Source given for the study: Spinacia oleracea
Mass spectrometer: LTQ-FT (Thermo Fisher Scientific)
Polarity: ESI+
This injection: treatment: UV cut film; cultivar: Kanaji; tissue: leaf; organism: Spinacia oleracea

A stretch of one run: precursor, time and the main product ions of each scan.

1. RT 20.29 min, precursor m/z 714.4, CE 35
++++ (50-100%): 697.0
+++ (15-50%): 360.0 561.2 678.2 695.3

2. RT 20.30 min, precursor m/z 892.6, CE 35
++++ (50-100%): 747.6 854.3 868.6 871.0
+++ (15-50%): 360.0 852.1 856.2 860.8 865.4

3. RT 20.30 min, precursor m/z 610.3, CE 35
++++ (50-100%): 397.2 448.2
+++ (15-50%): 195.1 398.2 449.2 577.2
++ (4-15%): 236.2 365.2 366.3 368.2 434.1 436.2 578.3

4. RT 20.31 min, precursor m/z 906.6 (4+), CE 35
++++ (50-100%): 1088.5 1121.7
+++ (15-50%): 1082.4 1115.5 1121.1 1169.9
++ (4-15%): 878.4 1076.8 1089.2 1114.7 1132.2 1153.7 1164.8 1170.9

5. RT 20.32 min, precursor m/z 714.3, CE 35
++++ (50-100%): 696.9
+++ (15-50%): 360.0 561.3 643.7 685.4 695.2

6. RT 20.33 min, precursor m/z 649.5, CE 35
++++ (50-100%): 634.0
++ (4-15%): 289.0 561.2 611.0 612.1 623.5

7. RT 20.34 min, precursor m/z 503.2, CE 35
++++ (50-100%): 340.7 485.6
+++ (15-50%): 208.9 258.4 307.6 322.0 329.2 347.2 424.3 438.1 467.0 486.6 491.5 493.8

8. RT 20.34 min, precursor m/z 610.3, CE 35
++++ (50-100%): 397.2 448.2
+++ (15-50%): 195.1 398.2 449.3 577.2
++ (4-15%): 236.2 365.2 366.2 368.2 436.2 578.3

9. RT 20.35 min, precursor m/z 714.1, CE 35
++++ (50-100%): 697.0
+++ (15-50%): 561.6 643.7 678.2 685.5 693.7

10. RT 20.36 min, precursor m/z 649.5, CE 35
++++ (50-100%): 633.9
+++ (15-50%): 360.1 637.5
++ (4-15%): 561.2 611.2 612.2 617.6 630.2 632.4 635.1

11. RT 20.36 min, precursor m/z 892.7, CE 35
++++ (50-100%): 856.5 871.1
+++ (15-50%): 848.0 868.5 869.1

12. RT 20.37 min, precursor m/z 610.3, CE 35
++++ (50-100%): 397.2 448.2
+++ (15-50%): 195.1 365.2 398.2 449.2 577.2
++ (4-15%): 236.2 366.3 368.2 436.1 578.3

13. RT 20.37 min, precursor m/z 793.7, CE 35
++++ (50-100%): 774.4
+++ (15-50%): 748.0 750.8 772.4

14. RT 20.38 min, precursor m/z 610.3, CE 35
++++ (50-100%): 397.2 448.2
+++ (15-50%): 195.1 398.2 449.2 577.2
++ (4-15%): 236.1 365.3 366.3 368.2 436.1 578.3

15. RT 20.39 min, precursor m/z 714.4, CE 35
++++ (50-100%): 685.5 697.0
+++ (15-50%): 360.2 561.1 689.5

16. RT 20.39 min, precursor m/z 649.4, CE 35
++++ (50-100%): 633.8
+++ (15-50%): 561.0 635.5
++ (4-15%): 599.3 634.7

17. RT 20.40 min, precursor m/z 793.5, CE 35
++++ (50-100%): 747.6 774.4
+++ (15-50%): 689.6 750.7 753.5

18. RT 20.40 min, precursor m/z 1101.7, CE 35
++++ (50-100%): 665.3
+++ (15-50%): 485.2 647.2 1043.3 1083.6
++ (4-15%): 339.2 486.3 504.2 607.3 892.2

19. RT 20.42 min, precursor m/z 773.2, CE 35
++++ (50-100%): 317.1
++ (4-15%): 302.1 449.2 478.9 578.1 610.8 640.9 754.1

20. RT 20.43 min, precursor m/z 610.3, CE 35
++++ (50-100%): 397.2 448.2
+++ (15-50%): 195.1 398.2 449.2 577.2
++ (4-15%): 236.3 365.2 366.3 368.2 436.1 578.2

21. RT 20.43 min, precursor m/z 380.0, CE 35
++++ (50-100%): 312.0
+++ (15-50%): 311.2
++ (4-15%): 310.1

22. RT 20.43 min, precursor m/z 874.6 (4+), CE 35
++++ (50-100%): 1045.6 1078.4
+++ (15-50%): 1039.4 1072.7 1079.1 1089.7 1121.4 1127.3
++ (4-15%): 1040.3 1046.5 1071.9 1116.0 1122.4 1128.2

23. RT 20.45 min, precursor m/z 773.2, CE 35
++++ (50-100%): 317.1
++ (4-15%): 302.1 359.2 479.1 641.0

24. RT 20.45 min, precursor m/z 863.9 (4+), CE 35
++++ (50-100%): 1064.4
+++ (15-50%): 1030.8 1031.5 1063.5 1113.2
++ (4-15%): 835.3 1025.2 1058.1 1058.9 1075.1 1101.3 1102.3 1108.2 1114.1

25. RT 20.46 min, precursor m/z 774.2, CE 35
++++ (50-100%): 317.1 318.1
+++ (15-50%): 719.9
++ (4-15%): 302.2 303.1 360.2 449.3 462.3 480.1 569.1 598.3 612.3 683.5 747.8

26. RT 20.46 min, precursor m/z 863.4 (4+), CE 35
++++ (50-100%): 1031.1 1064.4
+++ (15-50%): 1058.1 1063.6 1074.7 1102.0 1113.0
++ (4-15%): 835.2 1015.3 1018.7 1024.9 1026.2 1069.0 1107.2

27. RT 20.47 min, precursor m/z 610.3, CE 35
++++ (50-100%): 397.2 448.2
+++ (15-50%): 195.2 398.2 449.2 577.2
++ (4-15%): 236.2 365.2 366.2 368.1 436.2 578.2

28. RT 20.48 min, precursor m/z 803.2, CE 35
++++ (50-100%): 347.1
+++ (15-50%): 332.1
++ (4-15%): 389.2 479.0 509.0 641.1

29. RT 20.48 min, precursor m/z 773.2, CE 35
++++ (50-100%): 317.1
++ (4-15%): 302.1 359.1 478.9 640.9 740.5 754.3

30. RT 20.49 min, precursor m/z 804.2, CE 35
++++ (50-100%): 347.1 348.2 672.8 729.3
+++ (15-50%): 332.1 333.0 390.4 480.1 659.0 671.2 673.8 730.0 781.5
++ (4-15%): 526.3

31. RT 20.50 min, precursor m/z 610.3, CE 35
++++ (50-100%): 397.2 448.1
+++ (15-50%): 195.1 398.4 449.2 577.3
++ (4-15%): 236.2 365.2 366.2 368.2 436.1 578.2

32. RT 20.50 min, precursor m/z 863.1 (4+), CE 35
++++ (50-100%): 1030.9 1063.9 1064.6
+++ (15-50%): 835.2 1025.2 1031.6 1075.0 1102.0 1112.9 1113.6
++ (4-15%): 791.4 1015.4 1057.9 1107.4

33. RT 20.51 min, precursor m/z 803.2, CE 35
++++ (50-100%): 347.2
+++ (15-50%): 389.1 479.2
++ (4-15%): 332.1 491.3 508.9 641.1 670.9

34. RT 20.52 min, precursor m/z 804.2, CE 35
++++ (50-100%): 347.0
++ (4-15%): 332.1 389.2 479.1 508.9 670.8

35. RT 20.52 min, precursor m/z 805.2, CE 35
++++ (50-100%): 347.1 348.2
+++ (15-50%): 333.1 349.2 389.9 391.3 480.3 481.0 643.2 671.6 741.4
++ (4-15%): 389.0 737.7 782.4

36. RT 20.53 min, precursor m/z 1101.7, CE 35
++++ (50-100%): 665.2
+++ (15-50%): 485.2 607.3 647.3 1043.4 1083.4
++ (4-15%): 339.2 486.3 504.2 619.4 891.3 892.4 970.4 1020.1

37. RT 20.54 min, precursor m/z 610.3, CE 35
++++ (50-100%): 397.2 448.2
+++ (15-50%): 195.2 398.2 449.2 577.3
++ (4-15%): 236.2 365.3 366.2 368.2 436.1 578.3

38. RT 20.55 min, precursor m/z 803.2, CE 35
++++ (50-100%): 347.1
+++ (15-50%): 332.0 389.1 479.1 641.0
++ (4-15%): 346.5 359.1 491.2 509.0

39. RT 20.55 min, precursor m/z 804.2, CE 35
++++ (50-100%): 347.1
++ (4-15%): 332.1 348.2 389.1 479.1 508.9 670.8

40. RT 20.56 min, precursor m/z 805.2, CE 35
++++ (50-100%): 347.1 348.2 349.3 643.2
+++ (15-50%): 332.0 391.5 475.2 479.4 491.4 510.0 642.3 671.7 716.8 758.0

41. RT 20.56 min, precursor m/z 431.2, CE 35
++++ (50-100%): 416.1
+++ (15-50%): 373.2 374.3 389.1 417.1
++ (4-15%): 269.2 272.4 291.2 312.3 342.9 346.9 385.2 404.4 413.2

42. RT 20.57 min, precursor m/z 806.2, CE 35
++++ (50-100%): 347.1 348.1 349.2
+++ (15-50%): 334.0 350.2 390.0 480.2 482.3 493.2 522.4 643.9 724.1 783.3
++ (4-15%): 711.4

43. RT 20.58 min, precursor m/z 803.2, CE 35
++++ (50-100%): 347.2
+++ (15-50%): 389.1 479.1
++ (4-15%): 332.1 359.2 491.1 509.1 641.0 670.8

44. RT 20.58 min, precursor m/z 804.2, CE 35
++++ (50-100%): 347.1
++ (4-15%): 332.1 348.1 389.1 479.0 508.9 670.9

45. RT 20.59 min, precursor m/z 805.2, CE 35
++++ (50-100%): 347.0 348.2 349.0 643.2 773.0
+++ (15-50%): 273.3 333.1 389.3 480.2 629.7 719.7 731.4 761.6 786.9

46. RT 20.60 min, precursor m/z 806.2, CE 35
++++ (50-100%): 349.1 731.3 764.7 771.9 791.2
+++ (15-50%): 480.1 482.2 672.9 675.5 686.6 733.8 774.6 782.9 788.6

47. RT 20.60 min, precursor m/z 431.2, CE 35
++++ (50-100%): 416.1
+++ (15-50%): 373.2 407.6 417.0
++ (4-15%): 287.0 341.3 343.3 347.4 349.2 370.7 371.3 389.1 390.8 412.2

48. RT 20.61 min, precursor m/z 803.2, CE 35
++++ (50-100%): 347.1
+++ (15-50%): 389.2 479.1
++ (4-15%): 332.1 491.3 509.0 641.1 670.6 728.9 737.0

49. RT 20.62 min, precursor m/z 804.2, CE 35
++++ (50-100%): 347.1
++ (4-15%): 332.2 389.1 479.2 508.9 640.9 670.8

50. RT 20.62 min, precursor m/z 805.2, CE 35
++++ (50-100%): 347.3 348.2 349.1
+++ (15-50%): 332.1 333.2 389.2 391.3 510.6 642.8 730.8 786.6
++ (4-15%): 415.1 479.2 672.8

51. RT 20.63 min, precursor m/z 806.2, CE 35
++++ (50-100%): 347.2 348.2
+++ (15-50%): 335.3 349.3 350.2 392.3 480.6 509.4 580.2 644.2 673.2 770.2 780.7 786.0

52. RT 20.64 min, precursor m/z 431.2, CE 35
++++ (50-100%): 347.0 413.0 416.1
+++ (15-50%): 186.4 269.1 340.6 347.9 349.3 350.0 361.7 364.7 372.9 388.3 389.2

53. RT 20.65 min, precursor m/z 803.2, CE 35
++++ (50-100%): 347.0
++ (4-15%): 332.1 389.2 479.1 509.0 641.1

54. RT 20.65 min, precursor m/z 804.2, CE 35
++++ (50-100%): 347.1 348.1
+++ (15-50%): 332.2 479.2 673.0 729.6
++ (4-15%): 333.2 389.1 480.1 491.1 508.9 641.1 671.0 789.7

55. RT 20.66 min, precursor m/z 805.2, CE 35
++++ (50-100%): 347.2 348.2 721.4 787.0
+++ (15-50%): 331.3 332.3 346.5 349.2 480.0 492.1 651.3 691.9 730.7 762.8

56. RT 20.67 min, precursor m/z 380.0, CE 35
++++ (50-100%): 312.0
+++ (15-50%): 311.0
++ (4-15%): 310.1

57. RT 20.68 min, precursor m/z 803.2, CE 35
++++ (50-100%): 347.1
++ (4-15%): 332.2 389.1 479.1 641.1

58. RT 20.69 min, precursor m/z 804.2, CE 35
++++ (50-100%): 347.1 348.2 673.2 729.7
+++ (15-50%): 332.3 390.2 480.0 671.7 715.7
++ (4-15%): 510.0 566.9 730.6 756.4 785.9

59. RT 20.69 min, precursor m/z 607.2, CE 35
++++ (50-100%): 395.2
++ (4-15%): 363.2

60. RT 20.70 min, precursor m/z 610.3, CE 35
++++ (50-100%): 397.2 448.2
+++ (15-50%): 195.2 398.2 449.3 577.2
++ (4-15%): 236.2 365.2 366.2 368.1 436.2 578.3 592.2

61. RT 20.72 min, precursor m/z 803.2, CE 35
++++ (50-100%): 347.0
+++ (15-50%): 332.2
++ (4-15%): 389.1 479.2 491.1 670.7 737.3

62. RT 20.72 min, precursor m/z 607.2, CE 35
++++ (50-100%): 395.2
++ (4-15%): 363.3 396.2

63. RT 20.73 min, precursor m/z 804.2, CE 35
++++ (50-100%): 347.0 348.2 729.5
+++ (15-50%): 332.0 389.2 672.9
++ (4-15%): 333.0 480.1 630.9 643.3 673.8 716.0 730.4 773.9

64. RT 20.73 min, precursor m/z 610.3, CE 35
++++ (50-100%): 397.2 448.2
+++ (15-50%): 195.1 398.2 449.2 577.2
++ (4-15%): 236.2 365.2 366.2 368.2 434.2 436.1 578.2

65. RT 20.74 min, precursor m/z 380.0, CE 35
++++ (50-100%): 312.0
+++ (15-50%): 311.2
++ (4-15%): 310.2

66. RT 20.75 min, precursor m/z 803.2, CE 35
++++ (50-100%): 347.1
++ (4-15%): 317.1 332.2 389.1 479.2 509.0 670.7 672.9 680.0 680.8 729.4 737.4

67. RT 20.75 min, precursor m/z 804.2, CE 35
++++ (50-100%): 347.1 348.1 715.6 729.3
+++ (15-50%): 480.2 509.8 672.8 673.5 730.0 757.5 766.7 786.4
++ (4-15%): 658.7 772.1

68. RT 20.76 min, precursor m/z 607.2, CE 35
++++ (50-100%): 395.2
++ (4-15%): 363.2

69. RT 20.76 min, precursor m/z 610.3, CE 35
++++ (50-100%): 397.2 448.2
+++ (15-50%): 195.1 398.2 449.1 577.2
++ (4-15%): 236.1 365.2 366.2 368.1 434.2 436.2 578.2 592.2

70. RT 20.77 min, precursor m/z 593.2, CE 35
++++ (50-100%): 381.3
++ (4-15%): 195.0 360.3 379.4 382.4 395.3 445.2 461.1 473.2 474.1 526.9 561.0 566.6 574.5

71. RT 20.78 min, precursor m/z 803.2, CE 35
++++ (50-100%): 347.1
+++ (15-50%): 332.2 737.3
++ (4-15%): 331.6 389.1 479.3 491.0 659.1 670.8 672.9 729.4

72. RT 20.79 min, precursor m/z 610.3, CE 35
++++ (50-100%): 397.2 448.2
+++ (15-50%): 195.1 398.2 449.2 577.2
++ (4-15%): 236.2 365.3 366.3 368.2 436.1 578.3

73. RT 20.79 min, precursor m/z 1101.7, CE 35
++++ (50-100%): 665.2
+++ (15-50%): 485.2 647.3 1083.6
++ (4-15%): 339.3 391.2 486.1 504.2 514.3 607.4 778.3 892.3 970.5 1043.4

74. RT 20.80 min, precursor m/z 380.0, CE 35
++++ (50-100%): 312.0
+++ (15-50%): 311.2
++ (4-15%): 310.0

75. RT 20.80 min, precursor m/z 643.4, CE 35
++++ (50-100%): 625.2
+++ (15-50%): 260.4 276.0 430.0 450.1 499.0 522.3 527.8 577.7 594.3 611.2
++ (4-15%): 305.2 371.1 376.3

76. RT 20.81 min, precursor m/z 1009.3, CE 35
++++ (50-100%): 347.1 500.8 846.7
+++ (15-50%): 339.0 359.0 376.9 388.9 509.2 736.9 950.0
++ (4-15%): 332.0 491.1 617.5 779.9

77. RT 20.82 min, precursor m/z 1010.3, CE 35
++++ (50-100%): 635.1 691.6 898.1 936.1 954.9 971.1 977.2
+++ (15-50%): 502.1 510.1 609.4 879.3 930.9 932.7 993.3

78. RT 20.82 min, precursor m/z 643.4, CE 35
++++ (50-100%): 625.3
+++ (15-50%): 371.2 445.1 463.2 478.3 581.9
++ (4-15%): 413.5 493.7 571.3 581.2 583.3 584.3 593.3 624.0

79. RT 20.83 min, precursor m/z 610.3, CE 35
++++ (50-100%): 397.2 448.2
+++ (15-50%): 195.2 398.2 449.2 577.3
++ (4-15%): 236.1 365.2 366.4 368.2 436.1 578.2

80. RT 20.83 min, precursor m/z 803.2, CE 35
++++ (50-100%): 347.1
+++ (15-50%): 729.1 736.6 737.4
++ (4-15%): 332.2 389.2 653.2 671.0 680.7 715.7 722.9 744.9 781.0 784.2

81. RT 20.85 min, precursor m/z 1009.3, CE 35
++++ (50-100%): 347.1
+++ (15-50%): 332.5 339.1 509.1 846.7 971.4 986.3
++ (4-15%): 331.3 394.2 486.3 500.9 651.9 847.4 941.3

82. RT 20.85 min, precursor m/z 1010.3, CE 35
++++ (50-100%): 390.1 987.9
+++ (15-50%): 339.3 347.2 557.4 658.5 666.5 766.2 781.2 885.6 951.2 975.4
++ (4-15%): 904.2 965.9

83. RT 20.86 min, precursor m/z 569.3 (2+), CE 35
++++ (50-100%): 260.1 765.3 878.4
+++ (15-50%): 373.1 444.3 519.3 551.7 618.4 619.3 879.5 961.4
++ (4-15%): 243.2 495.0 520.2

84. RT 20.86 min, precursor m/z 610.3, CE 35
++++ (50-100%): 397.2 448.2
+++ (15-50%): 195.1 398.2 449.2 577.2
++ (4-15%): 236.1 365.2 368.2 436.1 578.3

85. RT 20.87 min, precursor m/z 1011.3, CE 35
++++ (50-100%): 493.1 835.4 848.8 909.8 974.1 979.2
+++ (15-50%): 383.4 514.0 533.6 825.4 874.2 937.9 938.6 992.2

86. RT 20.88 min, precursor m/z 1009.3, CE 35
++++ (50-100%): 339.2 347.3 929.2 975.6 990.5
+++ (15-50%): 389.2 501.1 705.2 799.0 928.4 942.8 944.2 976.4 978.6

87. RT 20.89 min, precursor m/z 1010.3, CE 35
++++ (50-100%): 355.3 510.2 671.2 726.2 888.9 921.3 941.0 981.6 985.2 990.3
+++ (15-50%): 375.1 501.8 879.5 907.5

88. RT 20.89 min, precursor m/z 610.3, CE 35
++++ (50-100%): 397.2 448.1
+++ (15-50%): 195.1 398.2 449.2 577.3
++ (4-15%): 236.2 365.2 366.3 368.2 436.1 578.4

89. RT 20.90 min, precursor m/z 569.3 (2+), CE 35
++++ (50-100%): 765.3 878.4
+++ (15-50%): 260.1 373.0 444.3 519.2 522.9 551.7 618.3 619.2 961.4
++ (4-15%): 243.1 494.8 747.3

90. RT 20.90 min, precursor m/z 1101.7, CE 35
++++ (50-100%): 665.2
+++ (15-50%): 485.2 647.3 1083.5
++ (4-15%): 339.3 486.2 504.1 514.1 607.3 891.4 970.4 1043.3

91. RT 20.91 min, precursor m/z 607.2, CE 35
++++ (50-100%): 395.2
++ (4-15%): 363.3 396.1 575.2
